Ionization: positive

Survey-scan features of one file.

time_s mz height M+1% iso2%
12 158.962 9.2e1 - -
42 112.005 3.0e2 6 -
43 109.997 7.8e2 - -
43 182.958 4.7e2 - -
43 640.874 3.7e2 - -
43 638.874 2.8e2 - -
43 639.876 2.6e2 - -
43 669.829 2.3e2 - -
43 642.866 2.2e2 - -
43 670.828 1.9e2 - -
43 225.986 1.8e2 - -
43 384.923 1.7e2 - -
43 184.958 1.7e2 - -
43 268.947 1.6e2 - -
43 128.019 1.4e2 - -
43 202.969 1.3e2 - -
43 299.900 1.1e2 - -
43 383.923 1.1e2 - -
43 201.973 1.1e2 - -
43 231.924 1.0e2 - -
43 151.033 1.0e2 - -
43 410.920 9.5e1 - -
43 527.870 8.7e1 51 -
43 223.984 4.8e2 - -
43 112.004 3.5e2 5 -
43 111.007 3.3e2 - -
43 213.912 3.2e2 - -
43 254.940 2.7e2 - -
43 641.872 2.6e2 - -
43 671.827 2.4e2 65 -
43 382.924 2.3e2 - -
43 413.877 1.9e2 - -
43 183.960 1.6e2 - -
43 114.987 1.5e2 - -
43 700.786 8.5e1 - -
43 270.944 7.7e1 - -
43 296.940 7.4e1 - -
44 200.969 3.2e2 - -
44 140.960 2.6e2 - -
44 112.967 1.1e2 - -
44 412.917 8.3e1 - -
44 224.989 1.7e2 - -
44 214.912 1.0e2 - -
46 320.861 9.4e2 - -
47 542.723 6.2e2 - -
47 526.752 3.1e2 - -
47 544.723 3.3e2 - -
47 632.641 3.3e2 - -
47 716.600 3.0e2 - -
47 718.602 2.2e2 - -
47 806.525 1.3e2 - -
47 364.787 1.2e2 - -
47 190.910 1.0e2 - -
47 720.600 8.4e1 - -
48 290.841 2.6e3 - -
48 206.878 1.5e3 - -
48 122.921 1.0e3 - -
48 292.843 8.7e2 - -
48 458.764 5.4e2 - -
48 208.883 4.9e2 - -
48 634.644 2.4e2 - -
48 124.922 1.9e2 - -
48 706.589 1.2e2 - -
49 112.894 5.8e2 - -
49 204.869 1.8e2 - -
50 171.015 3.0e2 - -
50 222.028 1.7e2 - -
50 175.118 1.5e2 - -
50 185.030 3.2e2 - -
50 296.064 1.3e2 - -
50 105.110 1.0e2 - -
50 484.702 9.0e1 - -
50 348.771 8.7e1 - -
51 258.108 1.7e2 - -
51 186.017 1.6e2 - -
51 310.822 9.8e1 - -
51 130.045 4.1e2 - -
51 102.054 1.3e2 - -
52 148.055 5.3e2 12 -
52 104.068 1.4e2 - -
52 147.074 2.6e2 - -
52 215.018 1.6e2 - -
53 219.025 1.6e2 - -
54 455.111 4.3e2 - -
54 457.107 7.9e1 - -
54 138.050 4.3e2 10 -
55 293.058 7.8e2 - -
55 307.039 2.2e2 - -
55 116.066 4.8e2 - -
55 263.013 3.9e2 - -
55 516.998 1.9e2 - -
56 543.124 7.9e2 25 -
56 335.061 5.1e2 - -
56 365.100 4.9e2 - -
56 490.175 2.5e2 28 -
56 127.037 2.3e2 - -
56 384.077 1.6e2 - -
56 123.053 1.5e2 - -
56 145.048 1.4e2 - -
56 1407.414 1.3e2 - -
56 1047.272 9.8e1 - -
56 289.086 8.2e1 - -
56 527.145 7.6e1 - -
57 348.064 1.1e3 - -
57 723.187 4.4e2 29 -
57 276.117 3.4e2 - -
57 1065.299 1.9e2 - -
57 489.190 1.3e2 - -
57 707.201 1.1e2 - -
57 476.159 1.0e2 - -
57 738.142 9.7e1 - -
57 381.058 3.3e3 - -
57 739.145 7.8e1 - -
57 514.127 7.7e1 - -
58 797.115 8.7e1 - -
59 516.999 1.7e2 - -
59 460.196 1.3e2 - -
59 859.106 1.1e2 43 -
60 118.084 1.5e2 - -
72 242.986 1.3e2 - -
78 118.084 2.1e2 - -
79 146.091 1.2e2 - -
79 136.062 8.0e1 - -
79 217.130 7.5e1 - -
79 364.062 1.1e2 - -
82 185.004 7.4e1 15 -
86 150.056 1.7e2 14 -
86 133.031 1.1e2 - -
87 419.962 8.0e1 - -
89 242.989 1.9e2 - -
90 169.011 1.6e2 - -
92 393.979 3.3e2 16 -
92 437.970 3.0e2 - -
92 438.976 2.6e2 22 30
92 139.000 2.3e2 - -
93 230.989 7.7e1 - -
93 129.016 2.5e2 - -
93 111.007 8.3e1 - -
99 337.088 1.1e2 - -
107 123.040 5.5e2 10 1
107 166.055 8.7e1 - -
108 322.080 5.3e2 30 -
108 643.161 4.8e2 31 14
108 323.085 1.1e2 - -
108 514.121 1.1e2 - -
108 330.055 9.3e1 - -
108 613.153 9.2e1 - -
108 130.048 9.0e1 - -
110 332.129 3.3e2 - -
110 113.032 1.2e2 - -
112 183.083 1.2e2 - -
113 613.151 8.9e2 22 18
113 182.073 7.7e2 - -
113 307.075 5.9e2 28 -
113 165.049 5.9e2 - -
113 136.073 3.3e2 14 -
113 484.112 1.9e2 - -
113 307.581 1.6e2 - -
113 123.042 1.5e2 - -
113 147.042 1.3e2 - -
113 355.071 1.1e2 20 -
113 666.063 1.1e2 - -
113 166.056 1.0e2 - -
113 119.047 7.9e1 - -
113 346.051 1.1e2 - -
114 101.022 1.5e2 - -
117 348.066 3.5e2 - -
118 132.096 5.3e2 - -
118 133.104 7.6e1 - -
119 269.106 3.5e2 - -
119 136.059 3.1e2 - -
123 152.057 1.1e2 - -
127 346.112 1.9e2 - -
127 334.157 8.3e1 - -
130 229.155 1.5e2 - -
132 568.127 7.9e1 - -
134 150.056 8.2e1 - -
136 160.074 8.6e1 - -
136 203.138 8.7e1 - -
139 538.120 1.1e2 - -
140 189.122 7.2e1 - -
153 167.088 2.9e2 - -
153 121.082 1.9e2 - -
153 131.047 1.2e2 - -
156 137.058 7.2e1 - -
161 281.147 1.5e2 - -
163 220.113 4.1e2 - -
170 158.960 7.9e1 - -
171 203.135 1.1e2 - -
175 158.963 8.5e1 - -
176 474.166 6.0e2 - -
177 319.135 1.0e2 - -
182 239.148 7.7e1 - -
183 298.093 2.9e2 - -
184 501.113 1.4e2 29 9
186 235.142 2.2e2 - -
189 448.188 6.7e2 26 -
192 189.071 1.7e2 15 -
193 205.093 3.7e2 - -
193 593.187 7.6e1 - -
196 561.233 2.3e2 - -
198 338.084 3.0e2 - -
199 338.081 2.1e2 - -
200 283.171 1.1e2 - -
200 305.153 7.9e1 - -
201 231.168 1.9e2 - -
204 599.156 7.6e1 - -
204 158.960 8.8e1 - -
208 787.223 9.2e1 - -
211 611.152 1.7e2 22 -
214 347.128 1.1e2 - -
215 438.185 1.4e2 - -
216 608.091 8.7e1 - -
217 582.145 2.2e3 24 8
217 563.129 1.5e2 - -
217 613.132 9.2e1 - -
217 1214.190 8.3e1 113 -
217 603.125 7.4e1 - -
217 580.140 1.2e2 - -
219 177.052 1.6e2 - -
220 467.115 1.3e2 - -
220 449.105 1.3e2 - -
223 743.194 9.7e1 - -
223 243.044 8.1e1 - -
227 408.174 2.0e2 - -
227 595.156 1.7e2 - -
227 1214.181 1.3e2 110 -
228 581.108 7.2e3 - -
228 582.145 4.8e3 35 8
228 1161.276 4.7e2 61 23
228 1741.412 4.3e2 83 49
228 563.128 2.9e2 27 -
228 580.135 2.7e2 - -
228 607.592 7.6e1 116 -
228 597.140 7.6e1 - -
228 1183.255 7.3e1 53 -
229 613.133 1.8e2 - -
229 603.126 1.2e2 - -
231 408.175 2.3e2 - -
231 635.062 7.8e1 - -
232 634.052 1.0e2 - -
233 245.184 1.4e2 - -
233 1145.289 1.1e2 64 -
233 565.141 4.3e3 35 10
233 547.138 1.4e2 - -
234 233.081 8.9e1 - -
235 664.062 2.1e2 - -
235 643.137 1.6e2 37 -
236 612.156 4.8e3 36 -
236 449.101 4.0e2 22 -
236 643.143 1.7e2 33 -
236 665.073 1.7e2 31 31
236 1274.214 1.5e2 105 52
236 633.131 1.1e2 40 24
236 613.583 8.9e1 - -
236 1223.297 8.5e1 - -
236 1833.455 7.2e1 - -
236 610.145 2.6e2 - -
236 609.131 1.3e2 - -
240 337.044 1.4e3 - -
240 355.064 2.9e2 - -
240 595.158 2.6e2 - -
240 726.000 8.9e1 59 -
240 431.992 7.8e1 - -
241 338.055 3.4e2 - -
241 355.060 2.5e2 - -
243 653.301 7.6e1 - -
243 587.127 1.4e2 - -
244 1183.203 1.5e2 - -
244 618.061 7.8e1 - -
244 565.114 6.7e3 - -
244 566.148 4.5e3 32 8
244 547.134 3.9e2 34 -
244 1129.288 3.0e2 63 -
244 1693.426 2.6e2 81 -
244 245.182 1.9e2 - -
245 340.067 5.8e2 - -
245 727.189 1.1e2 - -
246 730.043 9.7e1 - -
246 437.988 9.1e1 - -
246 611.154 2.4e2 - -
246 341.076 1.1e2 - -
248 449.092 2.7e3 - -
248 450.104 8.5e2 27 -
248 448.096 1.2e2 - -
249 773.183 2.6e2 43 -
250 339.068 3.2e2 - -
250 565.133 5.4e3 - -
250 566.149 2.3e3 29 -
250 547.134 2.4e2 30 -
250 587.130 1.3e2 - -
250 610.255 7.8e1 - -
250 618.062 7.8e1 - -
253 595.156 1.9e3 - -
255 611.165 8.6e1 - -
257 596.163 3.6e3 32 8
257 649.075 1.7e2 - -
257 434.107 7.5e1 - -
258 433.107 3.7e2 19 -
258 617.143 1.6e2 - -
258 1242.217 1.5e2 104 -
259 565.155 1.0e2 - -
260 338.085 1.6e2 - -
261 480.215 7.4e2 26 -
263 811.105 1.4e2 36 -
263 779.168 1.3e2 - -
264 758.190 4.3e3 33 9
264 756.180 1.1e2 - -
264 1543.374 8.1e1 97 -
265 787.193 7.3e3 38 13
265 626.174 3.8e3 31 -
265 629.163 7.6e1 - -
266 482.234 5.0e2 - -
266 463.119 2.0e2 - -
266 678.083 1.4e2 - -
266 483.231 1.3e2 - -
266 1573.391 7.5e1 - -
266 679.085 1.1e2 - -
266 647.154 1.1e2 - -
267 535.138 4.2e2 - -
267 536.149 1.4e2 - -
268 480.214 5.4e2 - -
269 611.152 7.2e1 - -
270 482.232 3.5e2 - -
271 801.215 9.1e1 48 -
271 653.132 8.9e1 - -
272 683.137 1.0e3 29 -
273 309.056 2.4e2 - -
273 279.168 9.0e1 - -
273 433.108 5.1e2 26 -
276 787.194 2.1e2 55 -
276 625.171 7.8e1 - -
277 158.959 1.0e2 - -
278 347.164 1.7e2 - -
279 339.068 2.7e2 - -
279 669.157 1.2e2 - -
280 503.184 4.5e2 32 -
280 311.126 1.5e2 - -
280 341.136 1.3e2 - -
280 323.124 9.1e1 26 -
280 757.187 8.6e2 37 11
280 593.141 1.9e2 - -
280 538.217 1.1e2 - -
281 147.041 2.6e2 - -
283 463.118 4.1e2 22 5
284 449.101 4.2e2 - -
285 339.069 1.3e2 - -
285 655.184 8.2e1 - -
287 479.116 1.5e2 33 -
291 147.041 1.2e2 - -
291 801.204 8.8e3 36 12
292 741.193 4.8e3 39 13
292 493.126 6.8e2 29 -
292 331.075 6.7e2 21 -
293 771.184 1.1e4 - -
293 772.206 4.2e3 34 9
293 825.117 1.2e2 - -
293 1541.405 7.7e1 - -
293 793.184 1.1e2 - -
295 655.182 4.2e2 - -
295 347.075 1.3e2 - -
295 385.123 9.5e1 - -
297 207.063 9.2e1 - -
299 347.072 8.1e1 - -
300 671.183 1.1e2 - -
302 639.181 1.8e3 33 10
304 609.178 1.2e2 - -
306 577.147 5.6e2 - -
307 447.179 1.3e2 - -
307 625.167 3.8e2 40 -
307 317.026 1.5e2 22 -
308 741.193 6.3e2 38 12
310 801.209 1.9e2 43 -
311 771.200 6.0e2 45 15
311 639.182 8.4e1 - -
313 158.959 1.1e2 - -
314 209.150 7.2e1 - -
315 353.081 4.3e2 19 -
316 859.182 5.7e2 - -
318 1038.161 1.5e2 81 -
318 588.072 1.0e2 - -
318 493.110 4.4e3 - -
318 494.121 1.8e3 - -
318 985.248 1.5e3 48 19
318 495.134 5.6e2 20 -
318 592.047 7.2e1 - -
319 492.123 1.3e2 - -
319 331.081 1.1e2 29 -
319 522.245 7.3e1 - -
319 829.170 1.1e2 47 -
320 214.177 1.3e2 - -
320 463.116 3.4e2 26 -
328 659.186 9.6e1 - -
328 719.207 8.5e1 - -
330 744.208 1.0e2 - -
331 831.223 4.7e2 45 -
331 493.127 5.4e2 26 -
331 745.192 1.5e2 - -
332 689.196 7.2e2 38 -
338 659.181 1.3e2 - -
